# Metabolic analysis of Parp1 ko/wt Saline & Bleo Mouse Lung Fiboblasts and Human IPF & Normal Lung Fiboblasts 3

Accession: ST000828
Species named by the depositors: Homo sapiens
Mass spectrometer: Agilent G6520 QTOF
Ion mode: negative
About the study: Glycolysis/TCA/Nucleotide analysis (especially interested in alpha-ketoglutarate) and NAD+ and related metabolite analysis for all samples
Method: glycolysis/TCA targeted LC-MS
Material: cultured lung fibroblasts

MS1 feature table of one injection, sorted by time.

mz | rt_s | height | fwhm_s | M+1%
909.991 | 480 | 1.1e3 | 8 | -
176.986 | 480 | 1.0e3 | 16 | -
1031.990 | 480 | 1.0e3 | 6 | -
677.973 | 480 | 9.8e2 | 7 | -
183.004 | 480 | 9.7e2 | 33 | -
866.003 | 480 | 8.9e2 | 12 | -
1174.215 | 480 | 8.8e2 | 7 | -
924.041 | 480 | 7.5e2 | 7 | -
1148.195 | 480 | 7.3e2 | 7 | -
181.001 | 480 | 5.0e2 | 13 | -
265.005 | 480 | 5.0e2 | 8 | -
152.931 | 481 | 1.1e3 | 7 | -
269.245 | 481 | 1.1e3 | 17 | -
385.004 | 481 | 1.1e3 | 7 | -
952.022 | 481 | 1.0e3 | 7 | -
962.990 | 481 | 1.0e3 | 9 | -
279.233 | 481 | 1.0e3 | 7 | -
233.157 | 481 | 9.9e2 | 7 | -
150.934 | 481 | 8.6e2 | 13 | -
127.004 | 481 | 7.4e2 | 8 | -
225.075 | 481 | 5.8e2 | 6 | -
777.003 | 481 | 4.8e2 | 10 | -
177.040 | 482 | 6.0e2 | 4 | -
1036.065 | 482 | 5.0e2 | 29 | -
311.170 | 482 | 4.9e2 | 7 | -
195.026 | 483 | 8.0e2 | 7 | -
265.148 | 483 | 6.8e2 | 23 | -
249.973 | 483 | 6.8e2 | 20 | -
154.945 | 484 | 9.1e2 | 46 | -
345.088 | 484 | 6.2e2 | 16 | -
211.063 | 484 | 5.1e2 | 24 | -
235.179 | 485 | 7.4e2 | 7 | -
259.918 | 487 | 5.1e2 | 4 | -
388.820 | 489 | 4.9e2 | 8 | -
1080.005 | 489 | 4.8e2 | 15 | -
299.003 | 490 | 8.6e2 | 28 | -
257.923 | 490 | 8.5e2 | 37 | -
380.990 | 490 | 4.9e2 | 13 | -
176.989 | 491 | 8.8e2 | 6 | -
174.990 | 491 | 5.9e2 | 11 | -
271.087 | 492 | 5.8e2 | 12 | -
329.089 | 492 | 5.0e2 | 12 | -
210.929 | 493 | 6.1e2 | 18 | -
284.269 | 494 | 1.2e3 | 9 | -
329.919 | 495 | 5.3e2 | 10 | -
314.908 | 496 | 5.7e2 | 25 | -
225.080 | 496 | 5.4e2 | 29 | -
331.919 | 496 | 5.3e2 | 47 | -
709.942 | 496 | 5.3e2 | 6 | -
297.031 | 496 | 5.1e2 | 11 | -
135.894 | 496 | 4.8e2 | 17 | -
152.035 | 497 | 5.5e2 | 78 | -
941.007 | 497 | 5.4e2 | 7 | -
250.036 | 497 | 5.3e2 | 16 | -
209.067 | 498 | 5.9e2 | 13 | -
345.092 | 498 | 5.6e2 | 6 | -
316.061 | 498 | 5.1e2 | 16 | -
388.815 | 498 | 5.1e2 | 9 | -
417.073 | 499 | 7.2e2 | 33 | -
259.918 | 499 | 6.3e2 | 6 | -
198.954 | 500 | 5.0e2 | 13 | -
311.166 | 500 | 4.8e2 | 17 | -
435.082 | 501 | 1.2e3 | 84 | -
176.987 | 501 | 7.3e2 | 27 | -
92.927 | 501 | 5.5e2 | 11 | -
271.152 | 501 | 5.2e2 | 10 | -
755.988 | 502 | 1.0e3 | 8 | -
365.028 | 502 | 7.8e2 | 35 | -
305.247 | 503 | 6.7e2 | 16 | -
387.021 | 503 | 6.4e2 | 8 | -
386.817 | 503 | 5.5e2 | 28 | -
242.174 | 504 | 1.1e3 | 4 | -
113.020 | 504 | 6.8e2 | 18 | -
249.972 | 504 | 6.5e2 | 14 | -
882.996 | 504 | 6.4e2 | 13 | -
449.095 | 504 | 6.2e2 | 30 | -
481.962 | 504 | 6.1e2 | 11 | -
962.999 | 504 | 6.1e2 | 30 | -
201.038 | 504 | 6.0e2 | 13 | -
183.003 | 504 | 6.0e2 | 14 | -
469.942 | 504 | 5.9e2 | 20 | -
1006.993 | 504 | 5.8e2 | 11 | -
429.007 | 504 | 5.3e2 | 17 | -
952.021 | 504 | 4.9e2 | 4 | -
924.043 | 504 | 4.9e2 | 11 | -
116.971 | 505 | 1.2e3 | 81 | -
299.007 | 505 | 7.4e2 | 14 | -
1045.998 | 505 | 7.3e2 | 7 | -
271.155 | 505 | 5.8e2 | 36 | -
263.055 | 506 | 1.1e3 | 10 | -
293.177 | 507 | 6.8e2 | 14 | -
332.915 | 508 | 1.0e3 | 128 | -
235.180 | 508 | 8.1e2 | 33 | -
345.089 | 508 | 7.5e2 | 14 | -
282.248 | 508 | 5.5e2 | 16 | -
209.069 | 508 | 5.0e2 | 6 | -
171.101 | 509 | 9.8e2 | 14 | -
293.174 | 509 | 7.5e2 | 10 | -
174.992 | 509 | 7.4e2 | 10 | -
197.806 | 509 | 4.8e2 | 20 | -
